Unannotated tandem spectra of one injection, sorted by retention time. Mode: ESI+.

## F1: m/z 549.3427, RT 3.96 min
99.993  3; 164.075  4; 227.159  4; 241.173  6; 271.147  5; 299.179  35; 300.186  54; 301.188  8; 424.266  6; 425.274  9; 426.279  4; 427.282  5; 547.330  6; 549.345  100

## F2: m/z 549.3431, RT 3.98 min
225.146  3; 227.158  4; 241.173  4; 299.177  38; 300.185  44; 301.188  15; 347.951  3; 424.259  10; 425.267  7; 426.270  6; 465.137  4; 547.261  3; 547.325  10; 549.344  100

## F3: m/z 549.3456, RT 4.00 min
226.148  9; 227.155  8; 241.175  8; 256.122  5; 299.178  63; 300.185  92; 301.191  26; 396.251  5; 424.196  8; 424.264  13; 425.270  17; 426.269  10; 547.324  7; 549.347  100

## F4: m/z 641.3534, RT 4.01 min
140.077  13; 166.113  10; 180.107  100; 271.033  10; 289.092  10; 305.206  18; 308.109  12; 349.117  12; 349.177  46; 578.860  14; 594.338  16; 599.304  23; 625.324  11; 641.357  12

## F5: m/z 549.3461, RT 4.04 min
225.146  11; 227.161  7; 241.176  9; 299.180  56; 300.188  81; 301.191  32; 424.259  7; 425.245  7; 426.243  7; 426.278  23; 454.705  8; 547.320  8; 547.354  8; 549.346  100

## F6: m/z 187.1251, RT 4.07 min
84.966  9; 104.079  7; 127.978  12; 142.992  7; 145.000  14; 149.022  8; 153.078  6; 159.015  6; 163.065  9; 165.044  10; 167.024  6; 181.129  6; 184.086  7; 187.124  100

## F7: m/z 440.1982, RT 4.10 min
134.032  7; 145.031  12; 161.141  10; 173.137  8; 177.034  8; 177.060  100; 205.069  15; 223.154  7; 265.165  8; 308.065  8; 325.113  24; 326.121  8; 354.902  7; 438.272  7

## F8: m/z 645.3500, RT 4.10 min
126.098  9; 180.108  100; 242.931  8; 267.172  12; 305.186  16; 306.194  11; 342.228  11; 397.049  9; 402.241  9; 414.027  8; 435.217  9; 486.672  7; 530.720  7; 627.358  8

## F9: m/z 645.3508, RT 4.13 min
159.099  11; 180.106  100; 231.086  12; 235.116  10; 292.091  11; 300.109  12; 305.190  15; 335.108  10; 348.143  11; 354.153  11; 363.169  12; 402.018  11; 625.327  15; 645.357  17

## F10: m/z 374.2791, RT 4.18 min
81.079  8; 119.094  9; 131.091  11; 133.106  16; 135.121  12; 145.108  14; 147.121  12; 159.122  14; 161.138  15; 247.172  15; 337.255  11; 355.266  100; 356.268  30; 374.280  18

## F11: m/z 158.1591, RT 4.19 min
76.934  2; 102.098  11; 107.003  2; 107.093  2; 125.001  1; 128.074  3; 137.086  2; 143.986  2; 153.956  2; 158.160  100

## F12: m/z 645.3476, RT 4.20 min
99.996  9; 177.056  12; 180.109  100; 181.114  11; 252.083  10; 305.193  20; 410.080  9; 434.349  11; 483.473  9; 495.922  9; 512.077  11; 519.615  11; 527.320  9; 645.347  24

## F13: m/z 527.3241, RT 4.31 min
88.049  9; 167.098  8; 179.080  12; 217.137  17; 330.204  8; 342.219  36; 343.231  17; 357.122  9; 370.833  9; 384.232  21; 385.225  9; 402.244  20; 467.305  11; 527.327  100

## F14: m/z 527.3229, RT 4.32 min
148.086  4; 174.126  7; 177.057  4; 191.074  5; 199.997  6; 217.139  14; 328.209  8; 340.045  4; 342.221  36; 343.213  4; 370.213  6; 384.232  11; 388.230  8; 527.323  100

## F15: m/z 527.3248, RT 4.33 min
177.058  32; 214.978  13; 217.139  12; 281.937  11; 297.765  12; 342.222  43; 342.314  25; 384.235  19; 402.237  14; 469.188  16; 504.965  15; 507.331  13; 509.320  13; 527.323  100

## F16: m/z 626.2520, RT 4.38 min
145.035  7; 177.060  11; 244.934  6; 245.937  13; 247.919  7; 290.927  6; 312.946  6; 479.004  7; 540.006  10; 541.007  9; 542.011  6; 622.031  9; 623.031  100; 624.038  30

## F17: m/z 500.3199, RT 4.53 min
142.032  100; 143.033  23; 163.152  14; 208.067  18; 293.205  18; 340.149  9; 396.836  9; 425.749  9; 426.081  9; 452.307  11; 463.227  9; 476.238  13; 498.324  12; 500.316  12

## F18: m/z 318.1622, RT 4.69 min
83.095  5; 108.087  4; 121.095  9; 138.097  12; 180.107  100; 181.111  15; 186.112  5; 206.057  8; 224.066  36; 240.059  6; 242.074  32; 243.077  5; 306.898  4; 318.164  12

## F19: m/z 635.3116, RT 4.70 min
180.109  22; 181.109  9; 206.054  19; 224.063  11; 331.139  14; 349.145  66; 361.145  9; 367.155  52; 368.158  20; 456.218  16; 510.224  17; 511.232  9; 633.297  9; 635.313  100

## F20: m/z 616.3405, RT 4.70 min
148.077  17; 180.106  74; 181.109  7; 202.088  61; 203.091  11; 245.938  6; 305.188  14; 315.170  100; 316.173  12; 327.166  25; 331.139  7; 349.146  10; 367.155  15; 510.227  6

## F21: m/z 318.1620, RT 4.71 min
120.084  7; 126.097  10; 137.064  6; 138.095  4; 162.065  6; 168.107  6; 180.107  100; 181.109  11; 206.052  13; 224.065  26; 240.056  12; 242.073  41; 305.182  5; 316.267  6

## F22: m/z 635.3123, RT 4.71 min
180.105  19; 224.062  17; 242.076  14; 254.071  12; 331.139  18; 349.146  40; 350.149  8; 367.157  100; 385.145  12; 456.217  20; 457.217  16; 510.230  21; 633.299  7; 635.311  90

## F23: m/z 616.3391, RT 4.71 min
148.079  17; 180.107  73; 202.088  54; 224.065  5; 305.187  11; 309.953  6; 313.158  8; 315.171  100; 316.173  12; 327.169  31; 349.144  10; 367.158  13; 456.222  8; 477.992  7

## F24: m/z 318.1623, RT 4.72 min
109.106  8; 126.096  10; 134.108  6; 136.116  6; 137.065  45; 145.116  7; 149.066  9; 180.106  100; 224.031  6; 224.060  16; 232.891  6; 242.074  11; 243.080  6; 271.971  6

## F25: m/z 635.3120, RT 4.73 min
180.106  27; 206.048  9; 224.064  19; 242.074  25; 254.071  22; 349.146  52; 367.157  75; 368.158  31; 385.160  12; 441.428  14; 456.218  31; 510.216  14; 551.207  11; 635.312  100

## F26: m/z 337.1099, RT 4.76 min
180.109  85; 218.129  12; 224.064  12; 242.070  19; 263.089  7; 269.214  10; 285.150  9; 296.258  8; 315.152  7; 318.164  15; 318.663  27; 319.990  8; 331.141  8; 337.106  100

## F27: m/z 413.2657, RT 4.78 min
109.105  12; 245.137  7; 268.964  7; 271.232  15; 309.153  7; 335.182  6; 357.274  7; 371.048  7; 380.009  10; 380.831  7; 394.152  8; 400.490  7; 403.015  7; 413.266  100

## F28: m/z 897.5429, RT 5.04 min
119.093  8; 155.120  6; 163.050  8; 224.935  6; 426.481  7; 437.198  100; 438.198  29; 439.214  10; 483.323  11; 496.055  7; 593.093  7; 726.252  7; 784.183  7; 795.153  7

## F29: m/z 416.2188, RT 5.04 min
83.065  7; 107.093  7; 114.974  4; 119.092  100; 120.094  16; 129.061  8; 135.088  10; 191.031  6; 241.202  5; 281.142  5; 363.305  5; 381.317  5; 399.331  8; 401.343  5

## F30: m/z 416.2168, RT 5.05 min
91.064  2; 119.092  100; 120.097  11; 133.071  3; 135.084  17; 165.137  2; 207.178  3; 230.127  3; 271.206  3; 281.145  3; 343.768  3; 384.433  4; 397.939  2; 400.327  3

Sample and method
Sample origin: Homo sapiens
Mass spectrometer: impact
This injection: extract: ethanol-water (9:1); material: feces; time: day 12; method: C18 reverse phase, ESI positive, Maxis Impact HD; clinical group: healthy
Title: Malawi Legume Study
MassIVE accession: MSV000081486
